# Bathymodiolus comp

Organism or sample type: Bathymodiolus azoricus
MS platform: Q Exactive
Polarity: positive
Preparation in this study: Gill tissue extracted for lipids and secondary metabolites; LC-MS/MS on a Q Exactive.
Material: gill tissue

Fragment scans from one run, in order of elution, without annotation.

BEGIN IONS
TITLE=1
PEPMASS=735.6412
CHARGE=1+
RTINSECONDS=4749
59.0497 6
65.9836 5
80.9485 31
82.9455 7
86.0976 5
90.9771 100
158.9640 48
164.0087 21
216.9230 29
226.9516 67
286.9903 8
374.4171 7
486.8124 6
487.2246 8
595.4687 25
635.3910 11
698.2596 8
735.6437 13
END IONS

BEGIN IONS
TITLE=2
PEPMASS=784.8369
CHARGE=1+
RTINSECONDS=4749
62.9825 9
80.9481 43
90.9771 100
119.0229 6
158.9644 51
170.9872 5
184.0734 36
198.9563 6
216.9227 41
226.9517 81
240.9678 10
426.8740 6
454.7236 6
495.7354 6
496.7340 35
508.7527 7
510.7470 88
511.7465 7
512.7340 8
523.7610 6
524.7650 31
544.7939 8
709.6050 6
779.1920 5
END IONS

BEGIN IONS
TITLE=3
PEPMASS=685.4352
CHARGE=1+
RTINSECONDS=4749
62.9824 2
80.9484 11
82.9454 8
90.9771 30
120.9665 8
158.9640 20
164.0090 8
208.8913 2
216.9229 26
218.9197 21
226.9514 33
226.9727 2
521.4595 2
543.4404 2
685.4355 100
END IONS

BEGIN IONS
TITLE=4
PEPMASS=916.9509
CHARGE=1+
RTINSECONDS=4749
67.0434 26
80.9484 7
90.9772 62
158.9643 39
198.9564 7
216.9231 19
226.9518 70
319.8343 19
337.8442 23
350.8539 7
351.8586 11
364.7402 7
367.8543 11
381.8691 54
382.7507 7
395.8866 100
409.9017 75
413.8969 6
440.7973 8
442.7728 19
454.8050 7
456.7870 27
470.8032 26
484.8178 22
498.8345 21
499.8452 13
512.8506 19
513.8560 6
END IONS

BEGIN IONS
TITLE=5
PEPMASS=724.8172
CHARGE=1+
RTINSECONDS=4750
80.9484 22
90.9771 57
158.9641 32
198.9570 24
226.9513 33
454.7231 84
456.7028 48
468.7381 87
472.6940 24
474.7118 24
482.7543 100
484.7340 44
502.7415 39
504.7809 38
505.7465 23
522.7292 25
541.7679 23
544.7905 31
546.6627 28
548.6735 27
549.8157 24
555.7819 28
562.6899 46
576.7070 40
578.6848 27
590.7208 35
592.7042 27
622.7184 24
END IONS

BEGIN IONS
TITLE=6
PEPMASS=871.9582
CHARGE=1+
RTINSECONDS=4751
80.9484 17
82.9455 5
90.9772 58
158.9641 28
216.9233 17
218.9195 5
226.9521 28
369.9111 5
405.8214 4
409.8152 6
423.8317 18
437.8462 6
467.8558 4
469.8413 5
481.8726 28
482.8747 5
483.8546 13
494.8961 10
495.8894 100
496.8906 15
687.4813 7
688.4795 4
END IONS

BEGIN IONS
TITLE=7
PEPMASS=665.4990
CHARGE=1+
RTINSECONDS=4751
80.9484 4
90.9770 12
130.0030 21
148.0135 100
158.9642 8
198.9567 8
216.9226 5
226.9514 8
540.4756 59
541.4794 8
548.6721 5
558.4858 79
559.4897 13
END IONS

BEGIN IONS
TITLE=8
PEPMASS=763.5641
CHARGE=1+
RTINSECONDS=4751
80.9483 10
82.9454 10
90.9771 44
120.9664 12
146.9820 4
158.9641 30
164.0085 14
198.9743 100
216.9241 18
216.9849 10
218.9198 26
226.9514 56
299.1958 4
435.1890 39
487.2439 9
509.2262 8
623.5007 11
763.5616 78
END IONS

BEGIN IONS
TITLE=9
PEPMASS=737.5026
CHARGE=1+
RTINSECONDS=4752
58.0215 1
59.0040 1
62.9826 2
74.0971 1
80.9483 4
82.9455 1
90.9771 19
103.0778 1
103.0844 1
120.9666 2
158.9641 7
164.0086 2
167.8291 1
198.9583 1
198.9755 4
200.9523 1
216.9219 7
218.9206 2
226.9514 11
446.7680 1
491.2846 1
551.4738 1
585.3701 1
596.4734 1
737.5028 100
END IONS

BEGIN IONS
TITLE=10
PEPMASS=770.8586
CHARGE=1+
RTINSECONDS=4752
80.9483 11
90.9771 27
158.9641 24
184.0735 12
216.9231 14
226.9515 87
440.7077 9
454.7225 16
468.7382 43
470.7169 17
472.6951 10
480.7567 9
481.7614 11
482.7542 100
483.7562 10
484.7335 11
488.7274 10
496.7701 77
497.7651 12
498.7495 30
512.7661 11
516.7607 33
528.7597 9
530.7776 13
558.8061 16
564.7788 11
572.8217 21
578.7950 14
END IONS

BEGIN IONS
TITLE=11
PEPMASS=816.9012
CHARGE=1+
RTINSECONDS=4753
66.9582 19
90.9772 52
158.9643 30
216.9237 18
226.9515 42
358.7546 16
372.7711 25
386.7842 44
400.7988 26
406.7753 30
414.8156 41
418.8104 18
420.7898 26
423.8306 24
428.8327 16
432.8282 18
434.8056 35
437.8487 17
448.8216 39
469.8385 21
481.8750 26
482.7545 19
482.8793 18
483.8542 19
495.8898 100
496.7704 42
496.8923 15
510.7863 15
END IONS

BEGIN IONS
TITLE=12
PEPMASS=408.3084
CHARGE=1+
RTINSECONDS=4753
55.9352 11
62.9825 13
77.9695 7
80.9484 17
81.0191 76
90.9771 100
94.0266 24
150.0890 7
158.9644 18
164.1050 11
197.9616 7
204.9571 15
208.8845 16
218.8680 18
220.8840 32
234.8998 14
250.1776 47
264.9095 13
275.8123 12
280.8159 7
294.9572 17
294.9948 13
307.8017 13
308.8063 29
309.8173 16
321.8172 13
326.8185 17
336.8039 17
END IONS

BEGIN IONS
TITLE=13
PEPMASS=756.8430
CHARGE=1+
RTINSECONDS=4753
56.0373 5
80.9485 35
82.9452 7
90.9772 100
105.9773 5
123.9340 5
146.9828 7
152.8839 5
158.9643 43
184.0739 27
213.9449 8
216.9229 38
218.9207 11
226.9511 81
300.8945 7
439.9114 6
448.5084 7
456.6984 5
482.7535 8
495.8845 6
553.6661 6
663.3010 6
687.4847 7
688.4843 89
689.4943 9
END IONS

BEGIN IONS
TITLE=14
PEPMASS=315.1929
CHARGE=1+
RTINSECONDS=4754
62.9825 6
102.9485 8
144.9948 6
163.0059 9
197.9201 5
254.2120 100
254.2481 47
255.1572 5
255.2139 6
268.2640 4
269.2664 30
270.2430 6
270.2701 5
END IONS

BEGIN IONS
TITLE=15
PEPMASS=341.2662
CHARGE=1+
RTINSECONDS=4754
59.0499 3
62.9822 2
69.0703 2
80.9483 1
90.9772 16
91.0581 3
102.9485 2
119.9512 1
163.0055 2
173.0723 2
185.1144 2
190.9999 2
204.9567 3
208.8839 4
218.8681 2
219.8752 2
220.8842 5
234.9003 4
236.8781 4
238.8499 2
247.0940 2
248.9152 10
266.9259 2
280.2279 7
282.8758 2
312.9250 3
330.9336 5
341.2662 100
END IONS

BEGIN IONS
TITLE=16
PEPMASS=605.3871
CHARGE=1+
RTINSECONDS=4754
62.9821 1
80.9484 7
82.9454 2
90.9771 8
98.9957 1
158.9639 5
164.9202 1
206.8942 3
216.9229 11
226.9517 4
248.7447 1
264.8552 1
489.6652 1
516.6530 1
518.6338 1
596.9734 1
605.3878 100
END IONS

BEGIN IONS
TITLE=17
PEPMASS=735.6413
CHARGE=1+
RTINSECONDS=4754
57.0705 4
80.9486 38
81.0707 5
82.9454 11
90.9772 100
95.0861 5
120.9666 9
149.0123 4
158.9642 47
164.0084 8
200.9525 6
216.9229 28
218.9201 8
226.9517 54
286.9912 9
333.0790 5
371.2899 6
474.5334 5
595.4682 28
635.3942 18
735.6410 26
END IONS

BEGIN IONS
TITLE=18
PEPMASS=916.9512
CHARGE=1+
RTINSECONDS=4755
80.9484 13
90.9770 59
158.9640 43
216.9232 23
226.9516 69
319.8331 15
333.8511 6
337.8448 18
351.8596 15
363.8605 14
364.8657 8
367.8549 7
377.8758 7
381.8714 42
382.8725 6
395.8868 100
409.9021 80
410.9029 7
413.8974 8
427.9152 7
442.7700 16
454.8080 5
456.7874 30
470.8018 24
484.8186 17
498.8335 20
512.8504 23
526.8666 7
END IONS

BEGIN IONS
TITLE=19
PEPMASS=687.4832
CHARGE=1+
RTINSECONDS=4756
59.0499 1
62.9826 2
80.9483 8
82.9456 1
90.9771 21
151.9854 5
158.9641 11
164.9210 1
169.9951 19
214.8167 1
216.9230 8
218.9201 8
226.9517 13
252.0160 1
272.9449 1
346.8902 2
687.4818 100
END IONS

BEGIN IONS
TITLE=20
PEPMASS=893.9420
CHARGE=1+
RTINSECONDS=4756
80.9483 28
90.9771 79
142.1304 6
158.9639 27
167.9794 6
216.9229 34
226.9513 58
363.8611 10
367.8571 26
368.8563 6
381.8710 100
382.8722 7
393.8974 5
395.8869 90
396.8888 5
399.8785 8
413.8990 7
592.6279 6
608.3951 5
687.4841 9
739.6823 5
826.5726 10
END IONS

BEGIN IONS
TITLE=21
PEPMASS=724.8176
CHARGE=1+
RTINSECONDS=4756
66.9724 26
90.9772 56
158.9641 32
226.9513 39
440.7055 27
454.7219 100
456.7016 56
468.7386 100
474.7136 30
482.7540 99
484.7324 39
486.7130 25
502.7421 36
504.7802 36
505.7522 32
519.7646 30
522.7320 31
544.7910 36
546.6586 23
548.6760 26
549.8110 38
560.6808 24
562.6909 39
576.7072 51
578.6884 32
590.7198 36
592.7048 33
622.7112 30
END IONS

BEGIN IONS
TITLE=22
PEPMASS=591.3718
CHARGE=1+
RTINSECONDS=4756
80.9483 6
82.9452 1
90.9771 13
158.9641 6
164.9201 1
216.9226 5
226.9512 7
307.2641 1
349.8807 1
429.2880 1
545.3617 4
591.3707 100
END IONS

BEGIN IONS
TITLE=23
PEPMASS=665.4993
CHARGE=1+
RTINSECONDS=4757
80.9486 4
90.9772 15
130.0030 23
148.0134 100
158.9638 8
198.9569 7
216.9229 5
226.9516 10
540.4753 55
541.4807 8
548.6785 6
558.4859 81
559.4890 11
END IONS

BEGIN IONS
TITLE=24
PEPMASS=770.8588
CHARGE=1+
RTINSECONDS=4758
80.9486 9
90.9771 32
158.9641 24
216.9227 18
226.9516 85
440.7085 9
454.7218 16
468.7383 53
470.7161 19
480.7542 9
481.7597 12
482.7545 100
483.7549 11
484.7321 16
495.7729 9
496.7697 83
497.7678 9
498.7495 28
508.7148 9
512.7656 12
516.7600 35
528.7629 10
530.7742 14
542.7819 12
558.8063 17
564.7806 14
572.8217 33
578.7966 19
END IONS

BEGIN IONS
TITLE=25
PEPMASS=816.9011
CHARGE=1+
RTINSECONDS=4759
90.9772 50
158.9638 27
216.9229 16
226.9521 35
372.7682 29
386.7844 30
400.8003 31
404.7961 9
406.7757 18
409.8159 16
414.8164 42
420.7919 22
423.8316 27
425.8101 10
428.8330 24
432.8286 21
434.8063 25
437.8493 16
439.8278 16
446.8422 15
448.8218 26
469.8369 15
481.8748 21
482.7569 18
483.8560 16
495.8896 100
496.7727 38
496.8910 9
END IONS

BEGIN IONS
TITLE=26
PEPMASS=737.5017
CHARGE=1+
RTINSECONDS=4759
80.9485 5
82.9458 1
90.9771 16
97.9629 1
98.1037 1
120.9665 4
158.9642 8
164.0090 4
168.9003 1
198.9404 1
198.9579 2
198.9755 5
216.9237 5
218.9200 1
226.9510 10
496.7287 1
514.8436 1
574.7110 2
595.4725 1
596.4749 1
737.5029 100
END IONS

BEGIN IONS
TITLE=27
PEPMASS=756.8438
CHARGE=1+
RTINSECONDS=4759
62.9824 5
80.9484 41
82.9455 7
90.9771 100
95.0857 7
147.1777 5
151.9176 5
158.9643 62
184.0736 37
216.9222 42
218.9195 8
226.9515 73
232.9088 6
339.1563 6
517.2112 7
592.7084 6
610.7108 6
648.4073 7
688.4864 98
689.4879 31
703.9908 6
732.5844 7
END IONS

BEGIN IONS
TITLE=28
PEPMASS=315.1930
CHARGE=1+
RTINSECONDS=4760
62.9825 6
66.9760 5
66.9799 4
84.0815 5
102.9485 10
144.9952 6
163.0054 8
197.9204 5
254.2121 100
254.2484 52
255.1578 6
255.2157 8
255.2518 4
268.2638 6
269.2670 27
270.2428 6
270.2714 6
END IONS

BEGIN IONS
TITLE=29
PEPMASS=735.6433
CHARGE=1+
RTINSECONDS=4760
57.9001 7
64.0521 6
80.9483 50
82.9454 11
83.1112 7
90.9772 100
120.9667 13
158.9641 64
164.0086 12
198.9568 8
198.9737 9
216.9229 26
218.9205 10
223.1109 6
226.9521 52
236.1116 8
525.6778 8
595.4678 23
725.1468 7
END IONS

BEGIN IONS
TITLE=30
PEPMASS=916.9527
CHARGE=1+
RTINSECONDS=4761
80.9484 18
90.9770 61
158.9643 38
216.9232 26
218.9204 7
226.9515 73
305.8172 12
319.8339 19
337.8459 22
351.8588 19
364.7397 7
364.8682 7
367.8550 7
381.8703 60
395.8864 100
409.9023 77
410.9055 11
413.8968 16
427.9109 14
442.7736 15
454.8085 6
456.7888 24
470.8034 24
484.8200 21
498.8341 19
499.8401 7
512.8538 11
526.8647 6
END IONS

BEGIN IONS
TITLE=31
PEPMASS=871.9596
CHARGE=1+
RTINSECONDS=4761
80.9484 14
82.9456 4
90.9770 42
158.9635 26
216.9229 19
226.9509 38
369.9082 5
378.9546 5
391.8040 4
423.8307 15
437.8474 5
439.8263 7
469.8363 16
481.8721 25
482.8748 5
483.8544 8
493.8929 13
494.8944 4
495.8898 100
496.8898 16
687.4749 5
END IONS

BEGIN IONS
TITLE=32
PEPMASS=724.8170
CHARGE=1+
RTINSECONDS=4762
90.9772 64
158.9640 38
226.9516 41
440.7070 27
454.7235 87
456.7014 59
468.7384 100
472.6947 26
474.7105 24
482.7545 96
484.7327 45
502.7425 45
504.7839 38
505.7504 33
518.7879 23
519.7614 34
522.7350 35
544.7935 28
548.6791 29
549.8105 31
560.6718 38
562.6921 48
564.6713 23
576.7054 42
577.6829 23
578.6885 33
590.7230 33
622.7114 29
END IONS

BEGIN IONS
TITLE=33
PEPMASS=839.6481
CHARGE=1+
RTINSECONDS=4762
80.9484 11
90.9770 40
158.9642 29
216.9223 19
226.9515 100
293.2084 10
362.9277 8
423.8309 9
437.8507 8
439.8241 5
481.8747 8
483.8582 7
495.8885 24
585.4462 16
END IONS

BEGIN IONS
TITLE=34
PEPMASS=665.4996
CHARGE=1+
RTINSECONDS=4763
80.9483 5
90.9772 12
130.0029 24
148.0134 100
158.9642 8
198.9570 9
226.9521 9
540.4756 57
541.4792 10
548.6752 5
558.4858 80
559.4898 13
END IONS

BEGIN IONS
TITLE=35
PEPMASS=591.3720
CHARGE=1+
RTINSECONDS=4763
55.0425 1
65.8875 1
80.9481 5
82.9449 1
90.9771 12
158.9637 5
216.9228 4
218.9182 1
226.9520 2
346.8900 1
395.8873 1
423.8888 1
545.3683 6
591.3708 100
END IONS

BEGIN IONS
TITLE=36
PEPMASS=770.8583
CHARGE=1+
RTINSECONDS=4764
80.9483 9
90.9771 26
158.9642 23
184.0736 10
216.9229 15
226.9517 77
454.7229 15
468.7385 44
470.7168 15
480.7566 10
481.7559 13
482.7545 100
483.7556 10
484.7321 12
488.7282 9
495.7751 11
496.7703 79
497.7647 11
498.7501 38
502.7445 9
512.7673 11
516.7598 33
528.7610 9
530.7762 12
558.8082 16
564.7808 12
572.8224 24
578.7944 15
END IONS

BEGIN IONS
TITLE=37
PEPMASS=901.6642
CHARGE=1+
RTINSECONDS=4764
80.9483 46
82.9452 6
90.9770 100
146.9816 6
158.9642 51
173.8665 5
198.9746 11
216.9231 43
218.9218 17
226.9509 56
231.0628 6
240.9695 5
243.0630 30
483.2065 7
486.9109 5
529.0610 5
605.4988 8
666.6700 6
667.6718 7
765.4575 10
786.4872 6
827.6299 59
828.6274 10
841.6404 30
869.6415 91
870.6436 33
871.6450 7
901.6603 75
END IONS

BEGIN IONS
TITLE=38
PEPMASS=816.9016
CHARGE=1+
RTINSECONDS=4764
80.9483 28
90.9770 61
158.9642 34
216.9233 21
226.9516 50
358.7531 23
372.7701 27
386.7850 44
400.7990 49
406.7749 27
414.8154 42
420.7886 34
423.8297 32
425.8102 18
428.8306 22
434.8048 38
437.8455 31
439.8249 21
446.8408 18
448.8202 41
469.8375 29
481.8752 39
482.7527 24
483.8527 22
495.8894 100
496.7711 48
496.8905 21
510.7842 21
END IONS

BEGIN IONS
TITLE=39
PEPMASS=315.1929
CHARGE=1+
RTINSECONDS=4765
62.9825 6
67.0747 6
84.0812 4
102.9486 10
116.9641 5
144.9954 7
163.0053 10
254.2117 100
254.2480 51
255.1561 7
255.2149 7
268.2637 6
269.2671 33
270.2427 6
270.2705 5
END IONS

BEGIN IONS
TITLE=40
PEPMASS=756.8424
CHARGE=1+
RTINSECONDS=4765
80.9484 31
83.0858 5
90.9771 100
123.1179 5
158.9641 56
169.9957 6
184.0736 27
198.9559 5
216.9224 42
218.9203 5
226.9517 45
243.0810 5
256.8098 5
293.0154 5
482.7570 9
687.4926 6
688.4833 94
689.4866 20
END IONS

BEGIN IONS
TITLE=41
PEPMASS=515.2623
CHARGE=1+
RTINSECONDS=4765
59.0498 5
80.9484 5
90.9771 16
106.9511 1
107.9671 2
117.0907 1
142.9386 1
158.9644 7
164.9204 3
176.9922 1
206.9552 1
226.9519 5
285.8142 1
287.8321 1
308.8089 3
309.8164 1
310.8514 1
311.1254 1
355.8242 1
369.1747 1
395.3146 3
398.7494 1
412.7591 1
414.7402 1
432.7479 1
447.2939 2
471.2802 2
515.2629 100
END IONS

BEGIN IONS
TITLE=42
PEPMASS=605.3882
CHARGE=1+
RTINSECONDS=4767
80.9483 6
82.9453 1
90.9771 7
95.0854 1
111.0155 1
128.9538 1
158.9640 2
206.8946 3
216.9228 11
226.9517 4
227.1477 1
248.9210 1
266.9330 1
405.2665 1
539.1893 1
605.3871 100
END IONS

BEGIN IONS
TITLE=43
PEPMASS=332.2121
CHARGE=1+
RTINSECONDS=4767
98.9846 3
268.2638 4
269.2668 9
270.2698 31
271.2729 3
322.9026 2
332.2123 100
END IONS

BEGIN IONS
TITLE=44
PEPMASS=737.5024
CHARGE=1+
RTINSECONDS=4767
62.9824 1
80.9486 6
82.9455 1
90.9772 19
120.9666 4
146.9813 2
158.9638 9
164.0085 2
198.9579 1
198.9755 5
216.9239 5
218.9214 2
226.9514 10
270.0585 1
313.2734 1
339.1581 1
576.7618 1
596.4768 1
737.5038 100
END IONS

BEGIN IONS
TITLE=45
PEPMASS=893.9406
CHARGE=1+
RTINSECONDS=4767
80.9484 16
90.9770 81
158.9643 40
167.9803 7
216.9235 26
218.9192 7
226.9511 57
240.9682 5
273.7402 5
349.8454 5
363.8598 7
367.8557 41
381.8707 100
382.8739 7
386.8930 5
395.8859 96
399.8835 10
413.8968 7
427.2133 7
559.2444 5
644.4341 6
668.6614 5
687.4769 6
689.4835 10
758.4683 5
826.5624 24
872.7936 5
END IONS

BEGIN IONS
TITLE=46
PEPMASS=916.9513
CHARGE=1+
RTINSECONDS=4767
80.9485 8
90.9771 52
158.9641 34
216.9230 21
226.9517 58
305.8189 13
319.8338 19
333.8495 7
337.8442 8
350.8528 7
351.8595 18
364.8671 7
367.8543 8
381.8699 53
382.7512 6
395.8860 100
396.8889 8
409.9008 76
413.8994 15
427.9119 13
442.7716 7
454.8086 7
456.7835 23
470.8037 32
484.8183 22
498.8347 23
512.8529 24
526.8621 7
END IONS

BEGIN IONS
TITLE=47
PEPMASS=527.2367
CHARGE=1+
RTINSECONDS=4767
80.9484 11
90.9771 20
158.9644 8
198.9743 100
216.9228 6
216.9852 8
435.1891 41
436.1906 7
527.2355 24
END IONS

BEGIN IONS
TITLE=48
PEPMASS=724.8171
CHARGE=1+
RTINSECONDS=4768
80.9484 22
90.9771 59
158.9639 30
226.9512 33
440.7076 30
454.7234 100
456.7020 57
468.7396 97
482.7542 94
484.7333 41
486.7104 26
502.7453 37
504.7800 32
505.7505 22
519.7664 24
522.7335 28
544.7896 27
546.6630 25
548.6788 42
549.8145 33
555.7850 25
560.6770 31
562.6939 44
576.7087 55
578.6830 30
590.7198 25
592.7018 26
622.7091 30
END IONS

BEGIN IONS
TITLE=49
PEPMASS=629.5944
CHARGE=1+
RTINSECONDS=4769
80.9485 26
82.9456 4
90.9772 59
158.9639 38
198.9573 7
216.9234 19
226.9518 28
240.2324 85
268.2633 100
301.1406 18
301.2850 29
329.3160 26
END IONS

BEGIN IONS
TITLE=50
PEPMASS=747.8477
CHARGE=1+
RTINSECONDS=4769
80.9484 30
82.9457 6
87.9664 6
90.9770 100
95.0863 5
120.9663 6
158.9641 42
164.0089 8
184.0732 7
213.9433 7
216.9226 23
218.9207 7
226.9520 58
339.1574 9
465.7178 7
491.7307 6
493.7444 11
505.7465 37
506.7531 6
507.7658 23
519.7604 37
535.6797 5
535.7958 7
541.7713 27
549.8116 31
555.7872 24
687.4739 11
689.4724 7
END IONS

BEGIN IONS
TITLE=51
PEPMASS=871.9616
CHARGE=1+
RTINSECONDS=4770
80.9485 15
90.9771 48
158.9643 23
216.9229 17
218.9205 4
226.9512 40
369.9125 4
423.8320 15
437.8496 12
439.8267 5
469.8387 16
481.8755 35
483.8542 12
494.8924 6
495.8893 100
496.8926 15
687.4774 6
846.0009 4
END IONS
